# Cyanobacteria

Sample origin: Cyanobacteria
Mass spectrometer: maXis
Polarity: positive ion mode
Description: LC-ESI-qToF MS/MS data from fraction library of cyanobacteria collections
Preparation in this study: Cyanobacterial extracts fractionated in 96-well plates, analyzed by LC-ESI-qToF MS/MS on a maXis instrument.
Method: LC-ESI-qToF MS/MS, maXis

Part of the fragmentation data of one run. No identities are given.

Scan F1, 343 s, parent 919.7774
173.022,11
295.221,5
297.221,5
357.175,5
401.224,5
415.202,6
421.221,6
435.265,6
447.250,100
447.332,5
448.255,28
451.276,10
453.252,6
463.227,8
463.280,8
465.261,7
466.204,6
479.263,9
485.278,6
495.268,22
496.272,6
497.293,10
498.293,13
499.259,6
499.304,7
509.299,6
678.996,8
789.998,6

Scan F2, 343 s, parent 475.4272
123.040,11
149.022,14
152.114,13
155.036,12
173.132,12
175.146,15
181.050,12
185.133,18
201.165,18
202.171,13
253.189,13
269.222,16
273.219,28
274.225,20
275.229,12
343.191,11
377.246,25
379.260,32
395.253,12
405.240,19
409.275,11
423.252,43
437.266,20
441.261,100
442.266,54
455.279,27
456.284,29
473.288,15

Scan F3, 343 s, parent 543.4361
439.246,100
440.248,38
441.250,4
465.224,5
497.251,21
498.253,6
499.301,4
512.273,5
513.279,5

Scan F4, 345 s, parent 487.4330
107.087,26
141.056,28
145.100,21
147.076,15
151.036,41
185.040,20
185.131,16
189.159,18
251.128,15
269.223,17
391.263,37
392.263,22
393.278,47
401.247,18
419.256,14
420.254,19
437.272,34
447.249,34
451.284,100
452.285,28
453.263,16
455.274,21
456.279,18
459.268,16
469.295,78
470.295,41
471.272,26
473.293,15

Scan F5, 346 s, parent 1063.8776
439.245,100
440.247,31
441.246,9
457.252,8
497.252,20
498.252,10
499.312,5
529.236,5
541.302,4
543.293,91
544.295,31
545.297,13

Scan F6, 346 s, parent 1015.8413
291.102,9
293.173,8
294.992,7
330.248,7
405.211,7
439.243,85
440.248,23
442.250,13
451.263,8
457.261,7
465.289,7
469.312,10
472.338,9
484.208,7
495.268,12
496.270,18
497.248,23
498.257,16
511.277,7
522.332,7
526.298,8
528.338,9
535.244,8
543.291,100
544.294,21
545.294,17
571.282,8
971.527,7

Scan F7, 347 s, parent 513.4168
121.096,14
153.053,16
171.121,19
192.175,14
203.109,16
207.023,15
207.062,20
223.016,27
225.071,15
227.050,14
259.240,16
309.240,16
325.122,15
365.169,14
379.184,15
393.268,14
429.027,14
441.296,13
452.239,14
468.277,14
469.297,14
479.286,16
481.281,19
489.296,16
495.258,15
500.776,18
510.301,24
511.260,100

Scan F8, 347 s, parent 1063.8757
439.244,56
440.247,21
471.287,5
497.249,14
498.250,6
499.304,10
512.268,6
543.292,100
544.294,30
545.297,8

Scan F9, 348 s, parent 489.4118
109.102,19
157.046,14
173.073,17
173.131,15
185.045,35
269.227,17
273.219,39
274.218,20
287.237,20
355.230,18
373.231,22
389.230,16
430.309,15
441.264,56
442.261,17
447.241,41
448.253,21
454.273,16
455.268,18
459.271,100
460.282,24
469.289,24
470.293,24
471.268,45
472.273,31
473.284,34
474.291,33
487.310,15

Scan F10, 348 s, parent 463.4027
137.062,22
139.033,25
177.128,23
185.127,27
187.016,21
189.051,100
189.090,28
201.179,23
213.164,24
215.179,24
228.180,28
239.178,31
253.163,22
287.848,24
297.090,24
297.159,27
297.217,46
317.138,23
325.143,25
376.908,25
401.251,22
401.726,29
407.204,22
429.270,22
444.295,22
447.205,25
460.964,22
461.278,36

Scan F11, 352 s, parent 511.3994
128.962,36
165.161,26
167.028,27
195.027,33
223.017,94
226.956,27
233.118,38
245.230,36
258.277,27
274.982,27
275.239,27
289.925,27
329.398,27
337.271,26
373.037,27
401.268,31
411.246,32
421.363,30
423.250,33
449.865,34
467.338,35
470.291,27
470.325,28
471.266,31
497.283,29
508.285,28
508.332,38
509.280,100

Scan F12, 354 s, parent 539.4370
439.245,100
440.246,9
457.252,6
465.223,6
497.249,29
498.252,5
499.302,6

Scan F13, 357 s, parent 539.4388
439.245,100
440.249,8
465.222,6
497.251,18

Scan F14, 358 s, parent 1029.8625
237.030,5
268.934,5
439.245,72
439.322,5
440.246,31
441.247,8
463.695,5
493.265,6
497.252,25
498.252,7
509.286,8
510.300,10
511.280,9
512.253,7
513.280,6
523.280,9
524.303,12
525.315,23
526.310,6
529.239,5
531.274,5
532.282,5
539.296,12
541.314,17
542.318,9
543.294,100
544.293,28
545.301,8

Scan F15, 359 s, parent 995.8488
465.297,40
466.300,13
509.287,100
510.291,27
511.298,6

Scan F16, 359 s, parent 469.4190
113.022,16
133.098,16
151.076,17
163.073,16
175.145,14
187.114,14
187.148,15
201.166,16
217.081,14
246.124,15
273.219,62
274.223,28
377.247,100
378.252,21
405.244,22
407.288,18
421.235,28
423.250,15
423.300,21
425.263,16
433.271,29
434.278,15
439.247,57
440.248,14
451.284,31
452.284,18
455.273,33
467.319,19

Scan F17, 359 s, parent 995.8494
465.298,44
466.301,12
509.288,100
510.291,35
511.291,6

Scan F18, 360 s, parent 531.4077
123.044,40
147.122,36
149.025,37
163.147,39
168.038,43
187.144,39
215.071,51
231.102,58
232.162,36
253.151,47
289.140,42
333.161,49
425.301,38
447.261,48
459.239,50
462.283,100
462.785,57
463.786,42
470.297,57
471.236,43
484.778,47
486.418,43
487.293,39
493.307,44
512.348,42
529.271,41
529.313,81
529.372,58

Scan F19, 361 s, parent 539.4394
135.027,18
150.001,21
159.121,20
181.042,21
207.067,18
228.093,20
250.124,23
253.075,19
276.233,20
340.681,18
377.252,18
435.223,23
439.242,37
453.273,18
465.228,20
477.295,61
477.787,31
481.246,29
482.699,18
486.305,20
495.304,100
496.302,24
497.251,48
497.257,30
497.317,33
509.286,36
521.272,20
537.284,37

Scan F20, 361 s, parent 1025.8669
465.295,10
466.303,7
495.305,14
496.304,5
509.286,31
510.287,13
511.315,5
539.297,100
540.298,26
541.310,31
542.313,8
543.302,6

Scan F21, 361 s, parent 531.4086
123.057,63
151.112,70
161.134,57
162.081,56
185.091,65
197.074,59
207.164,61
325.671,56
326.192,61
337.179,56
411.944,56
441.235,84
443.276,87
447.247,72
451.293,62
462.288,100
463.798,59
464.555,59
464.797,57
471.271,57
476.314,57
483.241,70
484.322,57
489.312,78
493.285,81
513.264,60
515.216,57
529.316,90

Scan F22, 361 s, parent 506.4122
462.282,4
465.295,100
466.300,24

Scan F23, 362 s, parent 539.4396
123.042,19
195.035,15
212.072,13
256.218,15
310.158,14
332.018,14
383.197,16
431.752,14
439.241,51
463.293,13
465.299,19
468.221,16
477.292,20
477.791,35
478.293,16
481.258,14
486.296,44
486.797,20
495.306,100
496.312,46
497.271,14
499.280,57
499.788,24
508.295,22
509.285,30
510.296,20
521.289,15
537.277,46

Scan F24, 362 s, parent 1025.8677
465.296,19
466.297,5
495.304,19
509.285,23
510.293,14
539.297,100
540.299,34
541.311,17
542.312,12

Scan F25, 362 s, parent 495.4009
135.124,43
139.110,39
140.084,39
157.002,38
159.113,39
166.088,41
169.086,42
189.133,44
245.226,38
248.145,38
255.216,39
256.209,39
273.220,100
321.073,38
321.177,38
338.177,52
349.262,47
359.979,38
374.159,38
374.853,38
380.172,44
419.181,38
427.277,38
437.265,39
461.285,43
472.276,43
493.200,38
493.327,43

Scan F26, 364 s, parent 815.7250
135.002,82
271.122,80
275.223,84
280.910,82
343.224,86
344.246,71
363.195,82
419.181,80
463.296,88
483.299,73
491.845,84
493.306,75
499.264,82
510.104,71
517.265,73
531.259,49
532.307,100
673.336,71
721.227,88
724.437,90
725.723,84
740.148,84
745.181,75
758.121,84
780.433,82
800.477,73
811.560,86

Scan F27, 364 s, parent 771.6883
226.956,74
242.201,85
259.247,82
262.919,78
283.122,100
285.067,69
297.245,91
299.135,65
307.159,91
338.947,65
357.191,70
430.926,87
455.161,65
488.312,69
490.297,70
495.266,69
496.263,72
496.702,82
520.238,74
565.751,74
585.197,65
587.413,89
648.350,69
653.233,70
693.246,80
724.410,76
769.493,67

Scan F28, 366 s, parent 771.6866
189.087,90
228.133,58
235.950,100
246.994,98
263.914,61
276.032,74
337.249,63
347.091,56
352.259,73
365.143,61
400.257,71
423.237,63
471.803,61
491.307,74
494.266,71
494.567,52
495.284,58
519.336,56
659.197,64
727.150,56
755.428,61
759.069,60
761.220,61
767.530,40

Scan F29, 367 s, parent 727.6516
112.893,69
171.061,76
172.125,71
184.046,69
185.076,66
226.950,83
253.101,61
303.189,68
308.195,88
326.099,68
347.254,64
379.273,78
463.245,61
477.181,61
495.284,68
519.327,80
528.861,63
535.268,71
545.290,64
593.190,78
596.835,63
618.139,64
623.215,61
641.372,76
649.212,100
666.677,69
685.447,63
687.454,73

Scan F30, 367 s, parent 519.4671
113.021,45
133.109,55
153.019,45
161.129,45
181.040,66
197.050,44
199.058,78
212.166,44
235.158,59
269.124,48
273.222,58
284.142,47
429.275,45
439.262,51
455.278,57
468.278,47
469.283,57
479.313,90
483.352,46
486.282,46
489.283,91
490.291,100
499.306,57
501.326,63
514.779,48
517.250,49
517.304,57
517.348,61

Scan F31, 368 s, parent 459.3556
121.060,15
129.057,15
153.021,15
187.051,14
189.131,19
199.122,17
217.013,37
217.151,15
232.035,21
235.125,14
245.183,16
276.240,24
307.225,16
329.142,14
343.143,14
344.158,100
345.163,30
359.169,14
373.161,39
374.167,18
376.361,18
385.156,71
386.228,14
398.280,15
441.222,20
441.266,43
442.233,15
445.288,17

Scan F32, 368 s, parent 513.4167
121.107,39
187.144,49
189.172,67
207.023,42
284.144,45
297.221,41
328.199,46
353.971,43
371.037,46
389.112,50
393.245,45
409.211,43
412.195,43
425.260,42
439.309,47
441.527,48
447.863,47
451.242,64
456.227,40
464.279,59
469.277,48
478.743,47
481.246,51
486.291,41
495.257,43
497.518,42
510.289,100
511.284,50

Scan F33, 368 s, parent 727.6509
161.095,74
163.139,81
193.048,87
213.094,89
222.995,75
252.035,81
263.199,75
356.236,70
395.137,87
439.952,68
463.240,66
485.186,77
493.257,72
523.306,83
535.267,70
583.013,81
599.195,75
641.357,77
642.354,100
681.212,77
702.218,75

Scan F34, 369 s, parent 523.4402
119.083,10
125.020,11
131.029,10
133.096,11
149.991,10
155.068,10
173.097,13
194.061,10
197.035,10
205.053,11
213.184,10
261.157,11
273.220,20
310.217,14
325.201,12
337.208,15
399.254,14
432.285,14
442.263,11
449.262,10
471.275,19
479.311,100
480.319,29
485.292,13
489.285,22
490.285,22
509.302,11
521.289,19

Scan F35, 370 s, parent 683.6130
123.961,77
173.079,59
187.043,86
208.981,56
226.950,58
232.909,55
235.052,67
256.091,72
263.064,55
277.184,59
295.177,73
335.038,55
358.003,58
365.105,67
381.178,69
430.905,58
435.215,72
483.872,67
503.200,70
515.091,100
533.212,70
541.380,66
546.300,50
553.133,58
580.273,69
646.249,58
668.440,58
681.249,53

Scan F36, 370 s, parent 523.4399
163.114,14
200.159,13
217.116,13
219.170,12
227.199,13
228.096,15
229.143,15
251.056,27
252.053,12
273.216,12
288.183,14
329.232,13
356.224,23
371.210,12
389.129,13
420.277,12
434.315,12
456.163,12
471.266,16
479.314,100
480.316,68
481.242,14
483.307,20
497.296,12
497.398,12
503.306,25
505.342,15
521.277,13

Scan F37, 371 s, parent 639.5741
187.144,82
230.975,70
231.096,67
244.128,96
257.137,65
271.154,74
288.139,100
298.213,76
300.027,70
331.174,78
354.245,85
369.008,76
375.196,65
412.243,76
433.213,76
438.176,69
443.163,83
462.021,70
463.056,65
494.832,83
503.313,76
523.315,70
577.109,80
579.363,94
597.321,76
637.300,74
637.366,69
637.644,65

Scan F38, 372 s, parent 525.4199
149.020,9
165.084,7
177.052,16
189.054,7
204.145,8
217.069,10
232.081,7
251.052,28
255.973,8
307.071,7
342.159,8
361.192,7
377.203,8
388.944,8
423.146,8
437.252,9
438.868,9
459.288,8
465.300,14
467.240,14
467.331,9
473.779,9
479.314,28
480.311,13
483.278,10
522.601,10
523.300,100
523.388,18

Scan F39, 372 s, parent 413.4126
73.988,10
99.884,10
109.063,11
137.059,100
138.061,12
161.133,12
163.147,10
165.088,22
175.148,13
179.144,10
189.164,10
191.203,10
217.199,10
219.141,12
231.216,11
245.236,10
248.136,11
257.225,22
259.245,25
260.242,16
275.236,12
285.163,10
342.053,10
377.821,11
382.745,10
395.295,38
396.298,29
397.300,12

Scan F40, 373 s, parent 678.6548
133.083,100
137.972,52
173.076,51
177.060,44
195.124,47
247.213,56
255.115,39
276.892,37
329.045,44
386.120,40
387.008,51
389.238,41
391.196,37
401.850,42
404.919,46
419.222,46
420.808,44
430.917,41
443.100,40
463.365,41
524.180,55
525.352,39
542.209,38
587.625,41
598.289,39
637.407,49
639.081,51
663.464,49

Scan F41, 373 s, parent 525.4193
133.108,22
181.056,16
202.987,16
233.079,16
238.048,15
251.054,31
255.213,19
261.231,16
269.065,22
366.121,16
411.222,16
415.190,17
423.294,16
426.140,15
456.270,20
464.205,15
465.262,15
465.301,26
471.768,17
472.287,15
483.310,33
486.280,15
494.244,16
495.563,16
502.198,15
505.262,15
523.183,17
523.297,100

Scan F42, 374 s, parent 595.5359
178.089,52
187.090,59
245.111,54
247.209,43
249.043,47
251.041,52
273.134,64
278.053,55
287.147,51
310.253,58
345.232,57
435.220,45
470.252,53
478.216,59
493.236,53
494.275,45
515.312,58
517.261,100
530.734,48
548.310,53
549.275,45
553.297,47
555.302,77
557.231,59
588.002,55
593.219,47
593.255,67
593.297,51

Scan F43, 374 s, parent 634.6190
134.861,54
147.079,40
156.937,41
161.130,37
175.095,53
223.088,45
226.950,46
248.199,41
259.039,40
297.170,44
301.211,38
341.211,43
383.045,37
488.787,39
495.222,39
514.360,55
529.273,39
545.778,59
546.834,42
549.270,39
553.302,38
565.784,44
586.232,38
588.953,45
616.117,45
618.429,100
631.385,53
632.414,44

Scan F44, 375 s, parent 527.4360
149.130,9
193.084,9
197.995,7
221.044,11
236.926,8
237.043,11
252.269,8
311.234,8
322.230,9
373.195,7
398.245,8
446.227,8
451.247,8
457.890,8
465.196,8
465.298,44
465.380,10
466.294,35
467.241,7
480.272,8
481.302,19
483.302,20
484.323,11
485.293,13
504.077,8
505.257,10
524.316,17
525.285,100

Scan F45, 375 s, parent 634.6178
118.076,64
147.079,65
163.109,51
165.092,59
237.103,55
244.019,51
265.166,64
274.956,55
289.255,50
291.231,59
301.146,51
359.194,54
362.923,57
363.798,55
369.097,61
387.886,57
430.926,72
434.938,61
451.247,53
532.266,68
549.295,54
575.266,68
587.929,58
591.273,59
592.217,51
609.232,64
617.423,100
632.704,54

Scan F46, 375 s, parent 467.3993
147.081,71
161.093,63
177.089,94
199.150,58
205.051,83
212.123,71
214.095,72
245.077,68
245.155,62
261.160,65
273.220,100
276.148,72
279.175,68
335.177,83
341.266,71
369.227,63
421.225,65
421.266,58
422.238,71
423.267,95
424.191,66
425.274,75
427.245,62
450.224,68
451.284,58
464.302,63
465.247,66
465.288,75

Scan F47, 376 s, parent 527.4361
102.064,6
173.014,5
221.040,14
231.070,5
238.045,6
251.055,9
260.938,6
273.220,6
285.215,5
297.795,5
348.876,5
410.230,5
413.242,6
423.253,7
451.279,6
453.256,5
465.294,15
466.298,6
467.241,5
469.263,8
479.824,6
481.288,6
483.311,17
484.310,6
485.310,6
495.264,6
510.221,6
525.281,100

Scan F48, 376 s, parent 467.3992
107.967,55
115.064,56
134.999,47
143.082,52
161.133,46
220.031,48
220.085,52
234.915,48
265.960,70
272.247,46
281.110,45
282.901,46
296.015,40
299.172,69
329.139,46
365.147,56
373.264,55
375.158,52
410.243,46
421.315,61
423.246,100
429.284,48
431.223,45
443.327,45
453.282,45
464.293,64
464.784,66
465.288,57

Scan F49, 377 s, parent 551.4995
92.058,40
118.966,40
123.121,57
135.117,46
153.016,44
171.064,65
171.113,40
183.105,38
189.169,46
193.120,42
195.984,38
201.089,40
216.112,55
256.177,39
257.210,36
439.239,41
439.268,39
447.156,45
455.280,55
466.251,52
467.275,100
479.262,45
485.318,47
511.259,41
511.302,40
519.293,38
530.228,68
531.307,45

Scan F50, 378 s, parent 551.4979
127.033,35
141.049,33
158.963,41
197.128,33
199.093,38
200.097,50
208.984,41
227.133,38
232.936,34
233.134,50
259.128,35
319.347,42
382.173,55
413.222,46
420.212,38
425.203,39
427.944,38
465.243,100
466.248,42
471.284,34
503.239,34
509.286,46
511.279,41
513.293,37
527.493,37
531.357,39
537.295,47
549.285,76

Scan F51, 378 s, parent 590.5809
135.041,31
177.107,37
183.097,34
190.994,33
228.045,33
243.118,32
273.213,36
283.132,41
291.224,58
306.165,36
316.190,34
337.092,36
375.975,34
383.154,35
408.145,36
447.265,33
497.940,33
498.262,35
509.286,36
510.274,34
515.301,51
529.217,39
531.279,33
531.316,34
549.230,37
552.319,37
573.396,100
574.395,98
